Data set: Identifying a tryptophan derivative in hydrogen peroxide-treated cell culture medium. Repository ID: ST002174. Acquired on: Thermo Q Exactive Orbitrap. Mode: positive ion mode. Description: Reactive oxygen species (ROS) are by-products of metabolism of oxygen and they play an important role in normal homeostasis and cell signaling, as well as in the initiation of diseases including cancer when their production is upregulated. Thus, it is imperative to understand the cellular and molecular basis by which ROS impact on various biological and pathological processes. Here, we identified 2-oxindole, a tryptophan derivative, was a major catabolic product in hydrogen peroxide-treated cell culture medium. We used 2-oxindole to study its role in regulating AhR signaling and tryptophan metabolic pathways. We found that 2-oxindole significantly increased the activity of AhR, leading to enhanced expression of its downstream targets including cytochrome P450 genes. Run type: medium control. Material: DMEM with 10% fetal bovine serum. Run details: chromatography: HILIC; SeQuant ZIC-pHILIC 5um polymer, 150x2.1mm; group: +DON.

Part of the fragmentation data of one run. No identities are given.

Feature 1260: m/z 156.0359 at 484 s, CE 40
top: 60.0573; 109.0636; 63.0181; 138.0485
high: 107.0658
mid: 91.0402; 77.0281
low: 78.0677

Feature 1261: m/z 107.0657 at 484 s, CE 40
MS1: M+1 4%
top: 60.0573
high: 77.0281; 107.0659
mid: 78.0679

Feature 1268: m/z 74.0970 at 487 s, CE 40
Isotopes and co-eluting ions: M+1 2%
top: 74.0970
low: 69.8291

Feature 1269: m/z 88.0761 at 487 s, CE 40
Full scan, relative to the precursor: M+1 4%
top: 71.0691
mid: 72.0817; 78.6215

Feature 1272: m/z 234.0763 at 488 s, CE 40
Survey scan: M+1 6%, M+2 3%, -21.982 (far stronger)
top: 234.0764; 218.6662; 144.9930
high: 228.1833; 66.8574; 78.2352
mid: 68.1503; 50.7002

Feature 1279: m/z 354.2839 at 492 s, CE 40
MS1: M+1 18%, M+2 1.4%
top: 157.0819; 279.8581; 178.8071; 56.9712

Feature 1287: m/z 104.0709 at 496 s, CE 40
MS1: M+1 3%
top: 86.0608; 88.3555; 86.1735; 53.2985; 77.7230

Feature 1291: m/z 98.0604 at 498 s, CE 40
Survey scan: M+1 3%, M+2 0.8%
top: 70.0658; 98.0602
high: 95.4092; 82.8054; 96.0472; 81.7677

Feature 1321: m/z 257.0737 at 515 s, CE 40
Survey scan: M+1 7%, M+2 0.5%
top: 257.0743
mid: 110.0713; 218.0847; 218.1094; 239.1132; 226.1977
low: 215.9436

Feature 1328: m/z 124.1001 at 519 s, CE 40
top: 77.0918
high: 59.0683

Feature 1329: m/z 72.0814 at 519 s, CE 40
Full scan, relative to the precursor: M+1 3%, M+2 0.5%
top: 55.0550; 72.0814
high: 57.0580
low: 53.0394; 56.0503

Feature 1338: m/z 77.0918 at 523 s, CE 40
top: 59.0684
high: 77.0919
mid: 61.0651
low: 57.0528; 60.0573
